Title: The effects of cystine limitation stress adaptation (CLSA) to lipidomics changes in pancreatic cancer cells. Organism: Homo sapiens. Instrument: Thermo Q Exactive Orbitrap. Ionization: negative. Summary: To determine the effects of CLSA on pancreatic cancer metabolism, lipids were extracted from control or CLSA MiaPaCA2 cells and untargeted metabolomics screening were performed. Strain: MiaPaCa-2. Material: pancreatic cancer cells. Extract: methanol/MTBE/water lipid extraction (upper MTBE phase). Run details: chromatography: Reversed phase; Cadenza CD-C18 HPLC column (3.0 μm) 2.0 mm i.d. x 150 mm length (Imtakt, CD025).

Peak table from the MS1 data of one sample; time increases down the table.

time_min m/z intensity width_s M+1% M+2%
15.81 187.1347 6.2e4 21 - -
15.81 286.9961 5.1e4 16 - -
15.81 385.0116 5.1e4 47 - -
15.86 285.1346 1.2e5 79 - -
15.86 451.2192 9.0e4 31 - -
15.86 277.1295 8.6e4 62 - -
15.86 545.2229 6.6e4 33 - -
15.86 281.0258 6.0e4 24 - -
15.86 408.1968 5.8e4 30 - -
15.86 306.1278 5.6e4 28 - -
15.86 429.2134 5.2e4 24 - -
15.90 763.5664 2.0e5 22 - -
15.90 411.3487 1.9e5 18 - -
15.90 225.0774 1.0e5 57 - -
15.90 275.0773 9.3e4 20 - -
15.90 188.1017 8.0e4 47 - -
15.90 760.5196 7.6e4 13 - -
15.90 371.1350 7.5e4 21 - -
15.90 393.1410 6.1e4 31 - -
15.95 966.5554 2.9e5 10 - -
15.95 794.5762 2.4e5 10 56 -
15.95 397.3331 1.2e5 10 - -
15.95 213.1503 1.2e5 48 - -
15.95 465.1983 1.1e5 73 - -
15.95 225.1139 1.1e5 30 - -
15.95 575.2724 1.0e5 36 - -
15.95 349.1143 8.4e4 18 - -
15.95 307.0027 7.2e4 26 - -
15.99 463.1827 1.1e5 67 - -
15.99 453.3955 1.0e5 41 - -
15.99 531.2447 8.8e4 43 - -
15.99 471.1865 8.4e4 10 - -
15.99 331.1767 8.4e4 41 - -
15.99 436.1923 8.4e4 36 - -
15.99 451.0394 8.4e4 83 - -
15.99 301.1660 7.9e4 30 - -
16.02 916.5379 3.7e5 15 50 -
16.02 503.2500 1.1e5 25 - -
16.02 459.1874 9.1e4 24 - -
16.02 259.1551 8.3e4 46 - -
16.02 365.0246 8.0e4 18 - -
16.02 165.0201 7.9e4 17 - -
16.07 746.5012 1.7e5 15 - -
16.07 883.5315 1.5e5 30 - -
16.07 717.4762 1.5e5 18 - -
16.07 459.2241 1.4e5 15 - -
16.07 423.1881 1.4e5 65 - -
16.07 401.1823 1.3e5 56 - -
16.07 505.2295 1.3e5 101 - -
16.07 890.5234 1.2e5 15 - -
16.07 357.1560 1.2e5 91 - -
16.07 489.1979 1.1e5 30 - -
16.07 231.1241 1.0e5 21 - -
16.07 475.1819 9.5e4 87 - -
16.07 255.1968 9.1e4 45 - -
16.07 469.0302 8.9e4 27 - -
16.07 365.3430 8.8e4 19 - -
16.07 449.1671 8.5e4 19 - -
16.07 243.1967 8.3e4 36 - -
16.07 780.5240 7.9e4 15 - -
16.07 150.0028 7.4e4 52 - -
16.11 831.5074 5.3e5 16 45 -
16.11 547.4003 3.6e5 11 - -
16.11 363.3272 1.1e5 12 - -
16.11 984.5262 1.1e5 15 - -
16.11 167.0722 1.0e5 27 - -
16.11 429.1770 9.9e4 44 - -
16.11 507.2451 9.3e4 41 - -
16.11 277.0931 8.9e4 35 - -
16.11 464.2227 8.9e4 21 - -
16.11 190.0153 8.8e4 33 - -
16.11 673.5300 8.2e4 33 - -
16.11 166.0518 8.1e4 23 - -
16.11 529.2285 7.9e4 25 - -
16.11 339.0088 7.8e4 33 - -
16.11 333.0183 7.6e4 65 - -
16.15 710.4806 1.8e5 15 25 -
16.15 483.4425 1.7e5 59 23 -
16.15 773.5226 1.6e5 20 - -
16.15 489.2346 1.3e5 27 - -
16.15 526.4479 1.2e5 8 - -
16.15 535.2397 1.2e5 76 - -
16.15 163.0523 1.2e5 58 - -
16.15 174.0861 8.1e4 30 - -
16.15 363.1303 7.1e4 35 - -
16.21 761.5510 5.5e5 15 - -
16.21 367.3587 3.4e5 20 23 -
16.21 678.4762 2.4e5 12 - -
16.21 373.1874 1.6e5 39 - -
16.21 373.0111 1.6e5 116 - -
16.21 553.2497 1.3e5 87 - -
16.21 413.3643 1.3e5 20 - -
16.21 421.2088 1.2e5 23 - -
16.21 375.2028 1.1e5 38 - -
16.21 420.1965 1.0e5 74 - -
16.21 593.2828 1.0e5 64 - -
16.21 351.0088 9.3e4 44 - -
16.21 245.1397 9.3e4 30 - -
16.21 429.1392 9.1e4 20 - -
16.21 255.0265 8.9e4 26 - -
16.21 443.1929 8.2e4 47 - -
16.21 376.1698 8.1e4 22 - -
16.21 487.2187 7.7e4 44 - -
16.21 361.1874 7.5e4 41 - -
16.21 263.0774 7.3e4 18 - -
16.21 764.5281 6.7e4 15 - -
16.26 820.5757 5.4e5 12 42 -
16.26 249.9784 4.6e5 12 - -
16.26 241.0109 2.2e5 167 - -
16.26 421.1722 1.2e5 90 - -
16.26 319.1038 1.0e5 23 - -
16.26 369.0363 8.5e4 18 - -
16.26 487.0204 8.4e4 81 - -
16.26 155.0360 6.2e4 33 - -
16.26 289.0119 5.8e4 54 - -
16.32 949.5147 1.2e5 25 - -
16.32 180.9903 1.0e5 36 - -
16.32 549.2181 7.8e4 24 - -
16.32 341.1608 7.6e4 15 - -
16.36 855.5103 2.4e5 14 - -
16.36 401.0058 7.2e4 44 - -
16.36 402.0069 6.9e4 18 - -
16.41 411.3489 1.2e5 16 - -
16.41 276.9920 1.2e5 36 - -
16.41 253.1085 1.1e5 141 - -
16.41 151.0410 8.2e4 20 - -
16.44 760.5537 4.1e5 9 71 -
16.44 1040.6423 3.6e5 9 - -
16.44 942.5555 3.5e5 11 57 -
16.44 857.5245 3.1e5 12 51 -
16.44 323.0140 1.8e5 198 - -
16.44 163.0410 8.8e4 14 - -
16.44 271.1915 7.7e4 44 - -
16.44 501.0365 7.7e4 18 - -
16.50 311.9750 7.7e4 68 - -
16.55 617.4221 2.9e5 16 - -
16.55 283.1190 2.8e5 58 - -
16.55 206.9734 2.0e5 88 - -
16.59 787.5280 5.8e5 10 - -
16.59 790.4908 4.4e5 10 - -
16.59 659.5098 4.0e5 10 - -
16.59 786.5356 1.4e5 13 - -
16.59 194.0830 9.7e4 69 - -
16.59 202.0811 8.5e4 23 - -
16.62 1066.6599 2.7e5 10 - -
16.62 250.1452 1.1e5 24 - -
16.62 271.0012 1.0e5 49 - -
16.67 816.5052 6.0e5 11 43 -
16.67 643.4371 3.6e5 20 31 -
16.67 819.5078 3.3e5 17 - -
16.67 415.1981 9.0e4 21 - -
16.70 154.9752 3.5e5 15 - -
16.70 892.5390 2.2e5 17 - -
16.70 714.5038 1.6e5 6 - -
16.70 260.1221 1.0e5 54 - -
16.70 423.3275 7.4e4 33 - -
16.70 269.1759 5.8e4 46 - -
16.73 848.5515 2.8e5 6 - -
16.73 439.4162 2.7e5 27 - -
16.73 509.2246 9.4e4 13 - -
16.73 301.0932 8.9e4 16 - -
16.73 291.1089 7.1e4 13 - -
16.73 331.1765 5.9e4 13 - -
16.77 244.9857 3.3e5 21 - -
16.77 857.5257 2.1e5 9 - -
16.77 169.0515 2.0e5 15 - -
16.77 173.1190 1.9e5 9 - -
16.77 337.0296 1.8e5 17 - -
16.77 401.1823 1.7e5 16 - -
16.77 263.1138 8.6e4 16 - -
16.79 685.5280 5.3e5 11 - -
16.79 301.1297 2.4e5 59 - -
16.79 387.1670 2.2e5 11 - -
16.79 257.1398 1.8e5 41 - -
16.79 387.2032 1.6e5 37 - -
16.79 433.2088 1.4e5 16 - -
16.79 215.0568 1.4e5 35 - -
16.79 359.1354 9.8e4 30 - -
16.79 421.2090 9.4e4 9 - -
16.85 229.0722 1.3e5 36 - -
16.85 160.0705 6.9e4 12 - -
16.85 172.0988 6.6e4 19 - -
16.89 772.5187 3.2e5 18 - -
16.89 299.1140 2.6e5 41 - -
16.89 474.8795 1.9e5 16 - -
16.89 318.1280 1.7e5 23 - -
16.89 283.1190 1.6e5 16 - -
16.89 255.0878 1.4e5 39 - -
16.89 373.1874 1.4e5 37 - -
16.89 233.1035 1.3e5 24 - -
16.89 285.1347 1.3e5 30 - -
16.89 269.1031 1.2e5 20 - -
16.89 299.1502 1.1e5 29 - -
16.89 307.1403 7.0e4 18 - -
16.89 185.1191 6.1e4 30 - -
16.92 918.5525 3.4e5 9 - -
16.92 313.1295 1.2e5 38 - -
16.92 213.1503 1.1e5 12 - -
16.92 250.1452 6.2e4 30 - -
16.97 669.4529 3.3e5 11 - -
16.97 411.3486 2.6e5 7 - -
16.97 273.0169 2.2e5 33 - -
16.97 427.3799 1.7e5 17 - -
16.97 305.0233 1.6e5 17 - -
16.97 276.0349 1.3e5 20 - -
16.97 225.1139 5.7e4 28 - -
17.00 381.3741 2.5e5 21 - -
17.00 844.9538 1.8e5 21 - -
17.00 243.1603 9.5e4 28 - -
17.00 831.5061 9.2e4 22 - -
17.00 216.0138 9.0e4 34 - -
17.00 389.1457 8.2e4 24 - -
17.00 487.0204 7.2e4 26 - -
17.00 391.0019 7.1e4 28 - -
17.04 804.4845 3.0e5 12 - -
17.04 271.1916 1.1e5 22 - -
17.04 283.1916 9.0e4 22 - -
17.04 307.0022 8.6e4 20 - -
17.04 144.0675 8.3e4 36 - -
17.04 242.1765 7.7e4 18 - -
17.04 274.1014 7.3e4 27 - -
17.04 255.1968 6.7e4 19 - -
17.04 223.0205 6.5e4 33 - -
17.08 355.0203 2.1e5 19 - -
17.08 405.0173 1.2e5 39 - -
17.08 287.0326 7.5e4 21 - -
17.11 764.5231 4.4e5 11 - -
17.11 163.0522 1.4e5 20 - -
17.11 343.1402 1.4e5 17 - -
17.11 445.2084 1.3e5 32 - -
17.11 387.0266 7.2e4 27 - -
17.11 187.1347 7.1e4 28 - -
17.11 375.2027 6.7e4 13 - -
17.11 505.2660 6.0e4 11 - -
17.17 187.0619 2.7e5 31 - -
17.17 904.6066 2.1e5 9 - -
17.17 804.5232 1.8e5 15 - -
17.17 245.0668 1.3e5 21 - -
17.17 437.0239 1.2e5 14 - -
17.17 227.1294 1.2e5 28 - -
17.17 477.2345 1.2e5 11 - -
17.17 185.0463 6.9e4 14 - -
17.22 742.5511 6.0e5 11 - -
17.22 926.5966 4.7e5 11 - -
17.22 718.4850 2.9e5 11 - -
17.26 892.5386 4.2e5 11 - -
17.26 308.9984 2.2e5 37 - -
17.26 259.0824 2.1e5 8 - -
17.26 213.1140 1.9e5 26 - -
17.26 285.0983 1.6e5 11 - -
17.26 276.9920 1.6e5 18 - -
17.26 335.1351 1.5e5 16 - -
17.26 213.1504 1.3e5 11 - -
17.26 537.2558 1.2e5 41 - -
17.26 379.1616 1.2e5 36 - -
17.26 375.1301 1.0e5 14 - -
17.26 420.1968 6.1e4 11 - -
17.30 235.9265 3.2e5 22 - -
17.30 878.5886 3.0e5 11 - -
17.30 895.5495 1.4e5 14 - -
17.30 144.0464 1.3e5 39 - -
17.35 902.5965 4.9e5 16 - -
17.41 808.5533 2.8e5 20 - -
17.48 144.9928 3.2e5 35 - -
17.48 173.0099 2.3e5 17 - -
17.53 766.5445 1.6e5 22 - -
17.56 864.5826 5.9e5 14 - -
17.56 243.0875 2.3e5 6 - -
17.59 706.4706 5.2e5 10 - -
17.59 294.9826 2.6e5 36 - -
17.63 810.5708 5.4e5 11 - -
17.63 145.0880 1.7e5 15 - -
17.68 383.3536 4.7e5 13 - -
17.68 211.0984 6.1e4 27 - -
17.72 795.5237 3.1e5 10 - -
17.72 241.0112 2.9e5 17 - -
17.72 154.9752 2.1e5 21 - -
17.72 176.9988 1.1e5 15 - -
17.72 391.1984 9.1e4 13 - -
17.72 185.0464 7.0e4 30 - -
17.77 944.5716 5.7e5 11 - -
17.77 694.4848 5.4e5 9 - -
17.77 928.6126 3.5e5 9 - -
17.77 740.5182 2.8e5 27 - -
17.77 403.1983 2.6e5 9 - -
17.80 291.0079 2.6e5 17 - -
17.80 463.2194 2.1e5 11 - -
17.80 226.9956 2.1e5 21 - -
17.80 283.1194 2.0e5 11 - -
17.80 255.0878 1.0e5 30 - -
17.80 383.0152 7.5e4 20 - -
17.83 377.1460 2.0e5 34 - -
17.83 686.4808 2.0e5 15 - -
17.83 834.5691 1.5e5 20 - -
17.83 437.0237 1.1e5 30 - -
17.83 351.0093 7.2e4 19 - -
17.83 423.0080 7.0e4 20 - -
17.87 391.1619 2.5e5 38 - -
17.87 735.5410 1.0e5 18 - -
17.87 387.1671 1.0e5 25 - -
17.87 250.1454 9.9e4 30 - -
17.87 487.0215 8.5e4 15 - -
17.87 379.1621 8.3e4 15 - -
17.91 724.4964 4.4e5 13 - -
17.91 308.9985 2.2e5 15 - -
17.91 359.1716 2.1e5 34 - -
17.91 347.1715 2.0e5 25 - -
17.91 162.9835 1.9e5 18 - -
17.91 758.5380 1.8e5 17 - -
17.91 275.1139 1.7e5 36 - -
17.91 344.9797 1.6e5 27 - -
17.91 146.0551 1.1e5 22 - -
17.91 241.1452 1.0e5 30 - -
17.91 405.0175 9.3e4 30 - -
17.91 285.1347 7.0e4 15 - -
17.91 150.0029 6.6e4 13 - -
17.97 481.4271 3.2e5 38 49 -
17.97 259.0013 2.8e5 15 - -
17.97 319.1404 2.2e5 22 - -
17.97 287.1139 2.2e5 22 - -
17.97 158.9794 2.0e5 43 - -
17.97 273.0169 2.0e5 42 - -
17.97 209.0049 1.7e5 22 - -
17.97 203.0569 1.6e5 33 - -
17.97 217.0722 1.5e5 18 - -
17.97 405.1773 1.5e5 33 - -
17.97 373.0111 1.5e5 31 - -
17.97 447.1881 1.4e5 36 - -
17.97 479.2142 1.3e5 36 - -
17.97 329.1609 1.3e5 30 - -
17.97 245.0670 1.3e5 19 - -
17.97 239.0931 1.3e5 38 - -
17.97 472.8830 1.2e5 36 - -
17.97 477.2345 1.2e5 31 - -
17.97 305.0235 1.2e5 36 - -
17.97 349.1512 1.2e5 16 - -
17.97 223.0207 1.1e5 15 - -
17.97 197.0828 1.1e5 36 - -
17.97 275.1498 1.1e5 21 - -
18.02 674.4810 5.0e5 13 - -
18.02 760.5549 4.2e5 17 - -
18.02 207.1396 3.1e5 30 - -
18.02 821.5217 3.0e5 13 - -
18.02 871.5405 2.9e5 18 62 -
18.02 213.0776 2.2e5 30 - -
18.02 303.1454 1.8e5 17 - -
18.02 347.1354 1.8e5 33 - -
18.02 407.1930 1.5e5 33 - -
18.02 199.0619 1.4e5 22 - -
18.02 176.9989 1.4e5 10 - -
18.02 476.8768 1.4e5 34 - -
18.02 337.0299 1.3e5 19 - -
18.02 317.1612 1.3e5 34 - -
18.02 433.2088 1.2e5 17 - -
18.02 289.0936 1.2e5 20 - -
18.02 243.1605 1.1e5 27 - -
18.02 373.1877 1.1e5 16 - -
18.02 263.1138 1.1e5 19 - -
18.02 394.9771 1.1e5 25 - -
18.02 787.5748 9.3e4 13 - -
18.08 375.1667 3.9e5 38 - -
18.08 793.5273 3.3e5 13 - -
18.08 144.0465 1.7e5 34 - -
18.08 257.1397 1.5e5 23 - -
18.08 491.2139 1.4e5 13 - -
18.08 315.1089 1.4e5 16 - -
18.08 417.1776 1.3e5 38 - -
18.08 227.1295 1.3e5 35 - -
18.08 329.1245 1.3e5 13 - -
18.08 169.0516 1.2e5 38 - -
18.08 403.1616 1.2e5 20 - -
18.08 141.0568 5.9e4 13 - -
18.14 235.9264 5.7e5 17 - -
18.14 249.9784 4.7e5 10 - -
18.14 271.1188 2.7e5 22 - -
18.14 323.0140 1.9e5 28 - -
18.14 389.1823 1.9e5 22 - -
18.14 333.1561 1.7e5 36 - -
18.14 229.1451 1.5e5 36 - -
18.14 343.1402 1.4e5 13 - -
18.23 227.0931 1.7e5 32 - -
18.29 810.5342 4.3e5 12 - -
18.34 894.5545 3.4e5 11 - -
18.36 695.4696 2.5e5 28 - -
18.39 619.4372 3.3e5 10 - -
18.52 419.1929 2.1e5 9 - -
18.59 746.5007 5.7e5 8 - -
18.61 143.0722 2.7e5 17 - -
18.71 832.5156 2.4e5 9 - -
18.71 143.0360 1.8e5 15 - -
18.91 269.2124 1.8e5 27 - -
18.94 273.0981 4.6e5 41 - -
18.94 403.1983 1.4e5 12 - -
18.98 273.1345 3.1e5 66 - -
18.98 375.1666 1.4e5 18 - -
19.03 249.9786 5.3e5 14 - -
19.03 287.1141 1.5e5 14 - -
19.12 194.9894 2.5e5 38 - -
19.12 659.4687 2.0e5 10 - -
19.12 201.1140 1.7e5 16 - -
